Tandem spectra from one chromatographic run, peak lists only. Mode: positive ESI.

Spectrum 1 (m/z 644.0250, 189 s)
# m/z	Abund
182.0775	373
194.9104	480
230.0885	439
518.0082	386
541.0057	493
568.9117	453
602.0214	999
607.3583	453
641.0114	773
641.4761	546

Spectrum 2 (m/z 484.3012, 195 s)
# m/z	Abund
103.9863	130
106.0515	121
329.1483	109
334.9575	109
349.1331	183
384.7736	115
403.6938	149
481.2707	112
482.2965	112
484.3021	999

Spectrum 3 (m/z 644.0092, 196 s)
# m/z	Abund
338.4112	92
455.0541	97
475.9938	87
501.8180	115
583.0154	115
602.0270	122
609.5514	107
622.0344	122
641.0110	142
644.0124	999

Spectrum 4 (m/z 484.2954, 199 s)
# m/z	Abund
87.0544	98
168.0684	98
226.0507	110
245.1278	131
329.1555	131
349.1397	342
445.1303	101
466.2968	165
468.2233	104
484.2969	999

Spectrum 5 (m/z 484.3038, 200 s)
# m/z	Abund
110.0741	124
156.0750	76
258.1963	76
306.1058	96
329.7059	92
345.1378	76
349.1437	145
438.2851	96
466.2797	133
484.3018	999

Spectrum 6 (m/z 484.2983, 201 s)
# m/z	Abund
110.0716	94
227.1378	78
324.1980	78
336.0269	94
426.6655	86
432.6776	78
452.5096	97
466.2901	89
477.7808	136
484.3015	999

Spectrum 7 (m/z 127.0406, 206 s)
# m/z	Abund
75.0227	65
75.9488	63
84.9611	999
86.9925	81
99.0394	70
102.9495	63
102.9709	198
111.9750	57
124.0391	65
127.0380	704

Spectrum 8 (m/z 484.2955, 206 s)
# m/z	Abund
139.1152	155
240.8469	99
287.9437	131
304.7072	102
381.1490	114
419.9510	149
420.2925	155
438.2979	123
466.2908	280
484.3004	999

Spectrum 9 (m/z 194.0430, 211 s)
# m/z	Abund
89.0552	313
99.0780	353
135.0420	394
160.0374	323
173.0367	999
177.0981	363
180.0279	303
182.0578	444
185.0371	394
194.0421	787

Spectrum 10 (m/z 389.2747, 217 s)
# m/z	Abund
131.0846	253
161.1314	215
183.1143	133
211.1483	218
229.1631	373
335.2320	142
353.2484	408
354.2585	199
371.2575	999
387.2367	326

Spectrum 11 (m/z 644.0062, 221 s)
# m/z	Abund
279.1519	61
333.1323	66
358.1366	56
361.3423	59
550.0421	75
553.2352	61
602.0216	172
640.9918	107
642.2327	67
644.0110	999

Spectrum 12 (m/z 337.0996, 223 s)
# m/z	Abund
126.0902	67
216.9777	53
222.0813	57
248.0742	59
308.1434	50
316.1429	60
317.1589	76
325.1497	88
326.6580	52
337.1044	999

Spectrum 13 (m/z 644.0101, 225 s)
# m/z	Abund
174.0768	106
345.8825	137
526.3142	112
542.2946	152
545.2798	118
586.6730	97
594.3320	149
640.3958	152
640.8451	109
644.0171	999

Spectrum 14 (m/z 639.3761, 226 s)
# m/z	Abund
301.1566	343
344.1766	457
394.2097	199
466.2382	305
468.2480	999
469.2574	550
591.3223	572
593.3349	817
594.3438	478
639.3816	716

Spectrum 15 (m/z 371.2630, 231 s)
# m/z	Abund
81.0708	384
100.9699	392
235.1617	366
338.9485	455
349.0041	660
353.2486	830
354.1689	392
355.2681	999
369.2293	455
371.2610	820

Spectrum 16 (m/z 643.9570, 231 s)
# m/z	Abund
99.0810	300
137.0599	310
248.9202	369
273.1721	300
319.0164	330
379.9668	339
414.3038	320
562.0601	339
602.0239	999
603.0234	533

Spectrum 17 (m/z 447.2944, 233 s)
# m/z	Abund
83.0583	52
132.0934	55
157.1040	57
165.0840	57
177.0518	53
240.0293	59
324.1693	62
326.1013	55
379.3638	61
447.2952	999

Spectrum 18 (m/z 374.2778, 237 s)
# m/z	Abund
145.1001	76
146.1051	81
159.1210	68
213.1633	114
241.1964	62
247.1702	69
261.1825	64
337.2515	128
355.2644	999
356.2616	132

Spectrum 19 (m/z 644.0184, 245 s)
# m/z	Abund
129.1036	90
175.1082	82
241.1926	82
272.1507	131
335.1307	93
543.8080	98
599.2345	106
602.0284	100
641.0069	116
644.0120	999

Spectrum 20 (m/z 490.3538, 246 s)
# m/z	Abund
121.0621	134
255.2076	131
273.2227	115
274.2248	140
334.6742	112
413.3039	146
430.3301	408
431.3469	159
447.2302	140
490.3470	999

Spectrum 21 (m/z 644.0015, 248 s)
# m/z	Abund
219.1114	76
237.0797	79
330.1525	79
422.3603	88
447.7234	112
581.3989	110
585.9924	88
640.9953	200
641.2427	79
644.0097	999

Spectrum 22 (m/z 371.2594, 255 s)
# m/z	Abund
147.1172	916
179.0966	708
193.1217	749
211.1464	812
308.2235	687
324.0502	958
351.1161	728
355.2613	999
360.0261	853
371.2617	937

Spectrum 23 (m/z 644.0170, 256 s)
# m/z	Abund
124.8856	69
304.0712	67
358.9789	77
370.1357	59
492.2445	63
525.9694	91
592.9868	61
602.0217	97
641.0038	156
644.0131	999

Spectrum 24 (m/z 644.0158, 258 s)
# m/z	Abund
126.0899	67
212.0049	76
247.0861	109
343.1493	67
410.3925	71
575.9783	80
602.0302	101
622.0328	128
641.0089	120
644.0092	999

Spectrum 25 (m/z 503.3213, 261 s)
# m/z	Abund
95.0750	103
145.1001	110
200.9841	97
201.0562	113
257.1909	93
268.9523	90
297.0217	97
309.0365	90
376.4586	106
503.3221	999

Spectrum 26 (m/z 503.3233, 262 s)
# m/z	Abund
128.9561	107
155.1116	82
265.0042	98
357.3011	84
362.1317	72
427.2283	77
436.3257	77
445.7421	82
501.2940	77
503.3204	999

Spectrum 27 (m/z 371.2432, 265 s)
# m/z	Abund
120.9851	382
133.1030	489
199.1503	676
213.1615	578
235.1720	392
247.9305	822
337.9933	450
348.0015	450
355.2618	999
358.0133	421

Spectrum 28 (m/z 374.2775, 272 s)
# m/z	Abund
119.0814	76
145.0986	104
213.1686	103
239.1749	81
245.1503	81
319.2417	67
338.2650	73
355.2631	999
356.2657	376
374.2785	100

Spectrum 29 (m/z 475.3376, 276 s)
# m/z	Abund
84.0597	108
124.9911	99
140.0635	118
189.1433	105
321.1454	115
323.2103	134
403.2156	111
452.1110	108
458.6577	99
475.3391	999

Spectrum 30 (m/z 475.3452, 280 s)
# m/z	Abund
200.0393	904
207.2130	856
246.9962	999
277.8599	856
352.1051	785
387.3432	856
412.9236	880
419.3871	880
424.2281	856
467.2713	904

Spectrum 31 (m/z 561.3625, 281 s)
# m/z	Abund
156.0123	97
181.1223	97
192.8765	90
257.1259	90
470.7418	114
493.8643	101
503.3169	97
514.5252	107
516.9773	97
561.3627	999

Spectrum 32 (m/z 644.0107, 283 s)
# m/z	Abund
136.0724	80
168.0110	87
412.2208	76
457.7223	76
502.2156	74
511.0837	71
602.0215	116
613.0283	71
622.0147	71
644.0125	999

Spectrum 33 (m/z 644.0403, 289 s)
# m/z	Abund
226.9812	749
318.0263	589
338.9347	517
365.1504	607
412.1136	999
489.3994	517
491.7521	500
561.1985	607
600.0079	642
622.0390	642

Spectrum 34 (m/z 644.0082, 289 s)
# m/z	Abund
224.0507	88
383.0373	118
386.0750	78
399.0531	103
462.4996	85
472.2224	80
500.2450	90
535.0148	83
590.1152	75
644.0037	999

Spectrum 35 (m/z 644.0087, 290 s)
# m/z	Abund
129.1087	103
250.8408	72
347.1465	72
454.0964	75
481.9478	79
575.3028	147
615.5455	77
632.1840	75
641.5059	79
644.0090	999

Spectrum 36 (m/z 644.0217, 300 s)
# m/z	Abund
99.9901	789
129.0339	762
211.0429	841
227.1802	789
238.1065	736
268.1224	999
330.0216	815
554.0432	736
556.4704	789
598.0271	762

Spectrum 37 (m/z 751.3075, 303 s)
# m/z	Abund
291.2702	92
307.9617	114
354.1606	92
379.0603	125
437.1951	999
438.1965	326
439.1997	100
555.5115	97
584.1818	103
733.9881	92

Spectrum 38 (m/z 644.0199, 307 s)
# m/z	Abund
98.0968	519
168.0409	519
183.0296	999
229.0559	539
240.0176	539
312.9214	539
347.0517	559
463.1621	599
514.1598	879
543.6473	640

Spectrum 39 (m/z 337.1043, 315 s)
# m/z	Abund
101.0572	25
173.1253	25
229.1623	26
248.1208	30
280.2150	25
285.1391	27
321.2568	118
335.1767	77
335.2176	88
337.1060	999

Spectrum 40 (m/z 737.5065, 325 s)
# m/z	Abund
124.0696	20
184.0768	20
505.2290	23
530.8243	20
536.3386	24
650.9608	22
667.4174	29
691.1509	20
734.5485	20
737.5024	999

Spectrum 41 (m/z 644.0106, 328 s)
# m/z	Abund
112.0461	114
154.0224	83
219.9553	107
260.9716	90
324.0630	105
471.1089	85
481.1737	75
502.2960	114
641.3947	102
644.0095	999

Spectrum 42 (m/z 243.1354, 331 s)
# m/z	Abund
84.0157	79
85.1007	95
125.9828	59
145.1013	67
179.0202	65
201.0178	45
218.2766	81
239.0164	51
241.0093	67
243.1355	999

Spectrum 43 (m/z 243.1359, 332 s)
# m/z	Abund
98.0692	49
110.0732	57
120.0111	55
127.9931	53
148.0607	61
160.0778	55
210.1297	75
210.9198	53
237.0286	53
243.1364	999

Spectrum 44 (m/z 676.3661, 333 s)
# m/z	Abund
248.1121	278
313.2701	473
314.2791	113
532.2938	188
533.3142	91
538.5235	152
640.3466	190
658.3479	312
659.3466	115
676.3645	999

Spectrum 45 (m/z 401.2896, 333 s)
# m/z	Abund
115.9648	156
133.9708	97
168.9792	94
196.9479	106
293.9912	94
316.0941	103
360.0348	156
378.8898	94
399.3068	140
401.2897	999

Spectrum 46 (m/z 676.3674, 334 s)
# m/z	Abund
248.1144	282
313.2731	509
314.2775	159
532.2989	213
533.3094	239
640.3406	183
641.3439	162
658.3490	285
659.3668	174
676.3623	999

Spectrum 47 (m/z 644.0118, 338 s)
# m/z	Abund
136.9225	93
539.2690	269
540.2751	125
557.2910	290
558.2858	170
580.2928	118
612.0726	91
616.3154	98
640.9922	104
644.0096	999

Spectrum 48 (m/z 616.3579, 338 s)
# m/z	Abund
245.9364	999
247.9298	496
287.9472	522
313.2757	621
351.9603	559
393.9746	518
413.9781	725
475.9937	566
540.0064	873
558.0121	566

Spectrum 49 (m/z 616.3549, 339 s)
# m/z	Abund
188.0928	607
212.9167	552
245.9382	999
287.9506	485
289.9449	557
313.2719	839
331.9546	510
455.9817	519
532.2842	438
540.0065	704

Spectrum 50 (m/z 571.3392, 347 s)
# m/z	Abund
124.0756	265
142.0857	340
142.9393	536
160.1000	253
313.2725	516
534.3200	659
552.3292	999
553.3357	439
554.3389	233
571.3429	298

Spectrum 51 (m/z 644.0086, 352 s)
# m/z	Abund
190.9556	171
317.0680	265
521.2596	163
539.2682	345
557.2860	525
558.2877	263
559.2776	180
598.3059	277
622.3263	151
644.0118	999

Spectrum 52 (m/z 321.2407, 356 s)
# m/z	Abund
109.1010	57
125.0951	40
195.1312	60
203.0886	47
215.1346	60
270.1371	49
288.0978	45
319.1622	54
319.2278	80
321.2392	999

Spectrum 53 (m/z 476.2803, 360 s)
# m/z	Abund
85.1043	65
120.9675	68
195.0164	68
313.2701	140
314.2839	77
339.3056	71
415.2242	63
433.2335	612
434.2364	137
476.2736	999

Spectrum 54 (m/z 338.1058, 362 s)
# m/z	Abund
139.1120	677
154.9410	999
167.0475	805
169.0837	805
180.1052	677
207.0211	805
277.1089	870
290.0097	677
336.1961	677
336.3061	838

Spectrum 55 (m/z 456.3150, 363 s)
# m/z	Abund
155.0039	20
282.2794	173
283.2913	27
313.2749	999
314.2768	264
315.2819	68
393.2390	77
436.2802	183
437.2870	28
454.2945	329

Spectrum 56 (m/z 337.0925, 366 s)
# m/z	Abund
133.1003	329
165.0807	417
251.0795	379
253.0907	455
260.0976	316
275.1525	392
283.1443	759
313.3852	304
334.8798	379
335.2166	999

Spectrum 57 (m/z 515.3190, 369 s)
# m/z	Abund
104.1074	40
140.0703	40
173.0149	40
235.1026	29
371.2562	26
373.1708	29
451.2770	64
459.2530	80
489.7656	26
515.3199	999

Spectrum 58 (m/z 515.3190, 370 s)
# m/z	Abund
104.1061	196
184.0713	60
263.1459	69
313.2753	104
316.8361	81
360.1342	60
415.2423	85
449.2307	64
459.2515	226
515.3198	999

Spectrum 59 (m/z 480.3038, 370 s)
# m/z	Abund
106.0532	77
216.0634	75
308.3056	126
309.2982	86
339.2890	999
340.2924	201
384.8202	81
419.2565	107
427.1942	75
480.3062	313

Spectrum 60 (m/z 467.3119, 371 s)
# m/z	Abund
149.1021	132
150.1013	95
210.9608	81
299.7936	81
319.2007	81
326.2450	95
327.2895	167
423.3459	113
465.3173	84
467.3107	999

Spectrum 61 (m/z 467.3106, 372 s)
# m/z	Abund
142.0260	97
155.0100	80
216.0659	91
276.0597	75
285.2840	72
327.2911	299
351.9607	91
367.3020	89
465.3048	122
467.3114	999

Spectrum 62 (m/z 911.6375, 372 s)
# m/z	Abund
183.0801	35
186.0033	37
339.2921	39
553.1559	35
562.4960	44
582.0837	38
603.3239	53
777.5385	47
907.6832	38
911.6290	999

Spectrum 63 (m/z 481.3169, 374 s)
# m/z	Abund
155.0099	108
226.0197	68
309.2954	78
339.2918	999
340.2898	118
397.1848	68
441.2459	85
462.2905	148
463.3094	78
481.3117	120

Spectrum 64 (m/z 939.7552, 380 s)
# m/z	Abund
321.2118	115
339.2216	416
340.2248	92
345.2381	75
357.2322	506
358.2339	77
375.2428	218
639.4891	999
640.4932	365
641.4955	69

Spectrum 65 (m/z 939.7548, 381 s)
# m/z	Abund
321.2063	88
339.2227	476
345.2430	104
357.2329	559
358.2289	120
375.2444	191
639.4247	112
639.4907	999
640.4894	480
641.4924	82

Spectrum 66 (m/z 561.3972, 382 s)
# m/z	Abund
99.9872	49
104.1063	51
232.1043	61
241.0179	61
329.0956	51
375.2060	51
522.2405	51
525.2314	55
554.1818	57
561.3994	999

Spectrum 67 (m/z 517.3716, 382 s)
# m/z	Abund
164.0071	85
184.0743	141
191.1816	77
217.0234	88
275.2077	82
383.7251	109
384.0589	90
389.7472	122
478.9914	80
517.3721	999

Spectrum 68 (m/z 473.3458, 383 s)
# m/z	Abund
111.1172	105
127.1395	125
151.1130	87
242.1395	94
299.2616	99
339.2155	102
375.2363	92
411.7078	135
431.2111	92
473.3464	999

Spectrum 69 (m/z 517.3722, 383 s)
# m/z	Abund
159.0119	89
175.0798	70
184.0734	218
207.0206	81
218.1342	91
255.1088	115
368.2449	83
439.2139	81
497.2666	124
517.3754	999

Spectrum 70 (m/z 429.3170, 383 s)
# m/z	Abund
179.8695	75
295.7960	98
307.1652	67
327.2563	77
339.2223	103
353.2096	72
364.9940	83
425.7490	93
427.2531	83
429.3188	999

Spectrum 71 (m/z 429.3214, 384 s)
# m/z	Abund
106.9174	89
160.0996	92
163.1103	81
175.0042	95
315.2047	81
322.2245	103
326.9719	111
345.6640	95
358.2700	83
429.3170	999

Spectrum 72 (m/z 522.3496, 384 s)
# m/z	Abund
104.1033	310
133.0742	179
140.9986	163
184.0763	999
260.8488	152
371.7713	163
463.2262	237
479.2283	158
491.2173	163
520.3438	189

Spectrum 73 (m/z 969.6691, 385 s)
# m/z	Abund
185.9973	41
198.1281	51
228.1735	59
475.1965	44
522.8157	36
566.9384	39
610.1583	47
842.3898	39
966.7068	39
969.6700	999

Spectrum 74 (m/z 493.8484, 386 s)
# m/z	Abund
104.1074	999
184.0731	558
212.9706	402
215.1601	454
233.0416	402
281.1633	402
313.2712	506
353.3166	558
399.7836	649
429.9871	480

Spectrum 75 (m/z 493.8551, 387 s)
# m/z	Abund
155.0617	172
175.1307	288
184.0736	999
186.1258	182
212.2396	166
273.1636	182
273.1926	166
332.1401	187
346.1743	197
353.3107	313

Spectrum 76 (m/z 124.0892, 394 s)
# m/z	Abund
123.0903	321
123.1195	67
124.0870	999
124.1893	73

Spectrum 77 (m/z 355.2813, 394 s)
# m/z	Abund
77.0004	88
80.9513	108
93.0292	88
99.0662	115
255.0141	128
289.9521	95
313.2945	115
324.9817	101
353.2636	162
355.2825	999

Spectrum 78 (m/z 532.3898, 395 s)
# m/z	Abund
117.0530	515
120.9678	406
161.0010	421
187.1456	421
224.9473	999
241.1430	437
289.1425	437
482.3018	453
483.8741	500
489.8505	484

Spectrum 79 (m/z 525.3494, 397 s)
# m/z	Abund
106.0515	77
133.0861	146
184.0740	125
341.3090	277
342.3132	73
421.2758	145
509.4100	103
522.3511	191
522.8449	89
525.3534	999

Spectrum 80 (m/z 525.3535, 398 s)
# m/z	Abund
106.0522	59
186.1287	45
211.0972	44
341.3043	180
353.3079	63
471.7267	70
509.4012	66
522.5917	54
522.8599	61
525.3533	999

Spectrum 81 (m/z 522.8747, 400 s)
# m/z	Abund
117.0902	768
153.0930	329
168.0412	593
184.0702	406
285.1000	351
322.2777	340
341.3040	999
354.2841	362
421.2584	406
503.9787	538

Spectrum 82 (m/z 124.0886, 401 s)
# m/z	Abund
97.1087	50
114.0639	35
124.0871	999

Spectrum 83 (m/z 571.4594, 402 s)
# m/z	Abund
85.0979	246
89.0612	609
133.0841	507
147.0595	294
369.0608	219
371.2292	999
440.5345	301
500.2155	219
569.2604	233
571.4577	308

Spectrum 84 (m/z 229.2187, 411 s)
# m/z	Abund
81.0727	80
85.1028	134
89.0595	137
97.1021	146
101.0630	80
110.0727	83
111.1173	130
148.0852	105
177.1485	86
229.2179	999

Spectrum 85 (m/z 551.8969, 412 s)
# m/z	Abund
81.0270	716
117.0902	660
184.0698	773
186.1241	999
215.1481	867
359.3047	716
382.3204	679
492.0940	622
516.3309	848
543.3787	716

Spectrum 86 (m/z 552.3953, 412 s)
# m/z	Abund
81.0317	447
117.0904	717
172.0934	400
236.9155	376
269.9096	411
273.1840	482
291.2200	435
348.2215	435
507.7509	400
550.6282	999

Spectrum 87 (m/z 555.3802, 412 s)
# m/z	Abund
82.9451	162
87.0413	116
162.0922	120
253.1115	133
293.2371	120
364.6712	137
447.2994	178
524.8866	207
553.8399	170
555.3794	999

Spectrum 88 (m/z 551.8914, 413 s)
# m/z	Abund
117.0917	832
147.1171	777
222.0326	943
231.1430	999
244.1694	832
291.2177	999
303.2194	777
337.1031	805
410.0710	777
479.2334	805

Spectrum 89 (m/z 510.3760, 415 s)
# m/z	Abund
81.0679	46
142.0267	999
147.1147	45
161.1307	55
189.1671	50
205.2001	43
313.2700	58
369.3513	226
370.3571	117
510.3792	69

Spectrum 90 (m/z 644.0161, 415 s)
# m/z	Abund
80.9546	142
212.9468	107
255.1404	86
294.0264	90
302.2736	138
434.0452	97
477.2624	90
508.3897	90
550.2779	93
644.0153	999

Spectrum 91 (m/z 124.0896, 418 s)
# m/z	Abund
83.0608	47
84.0431	45
120.9831	55
124.0875	999

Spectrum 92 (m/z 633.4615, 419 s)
# m/z	Abund
123.0855	80
253.1160	83
381.1708	77
389.0550	106
494.4328	75
576.4387	92
630.9291	100
631.3147	77
631.4277	89
633.4561	999

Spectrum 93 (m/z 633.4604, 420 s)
# m/z	Abund
87.0443	75
184.9931	87
237.0582	75
331.3182	75
371.9336	85
457.1780	91
495.5132	72
554.9943	72
598.1335	78
633.4564	999

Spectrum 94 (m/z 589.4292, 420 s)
# m/z	Abund
158.9683	85
261.0401	106
284.3203	72
288.1230	69
299.1501	87
309.1711	114
343.1692	82
345.1695	87
466.2424	82
589.4326	999

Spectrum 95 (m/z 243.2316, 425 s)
# m/z	Abund
89.0608	112
97.0997	79
101.0573	79
107.9660	108
173.1497	99
201.9928	89
202.9986	112
225.2184	89
237.0511	99
243.2346	999

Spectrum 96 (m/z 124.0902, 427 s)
# m/z	Abund
84.0571	28
115.9638	15
124.0873	999

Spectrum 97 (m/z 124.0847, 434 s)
# m/z	Abund
83.0607	23
108.0351	25
124.0871	999

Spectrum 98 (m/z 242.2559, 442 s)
# m/z	Abund
83.0859	787
86.1044	878
109.0973	666
185.0889	999
203.0957	515
223.1706	908

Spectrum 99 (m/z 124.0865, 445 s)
# m/z	Abund
83.0621	66
124.0882	999

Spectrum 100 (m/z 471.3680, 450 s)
# m/z	Abund
80.9489	85
236.1637	110
257.2402	72
268.9663	67
291.2475	69
303.9383	110
391.2086	88
451.3940	77
469.2997	83
471.3683	999

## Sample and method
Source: Homo sapiens
Acquired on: impact
Clinical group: healthy
Time: day 24
Material: feces
Method: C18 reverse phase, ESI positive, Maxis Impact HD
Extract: ethanol-water (9:1)
Project: Malawi Legume Study
Repository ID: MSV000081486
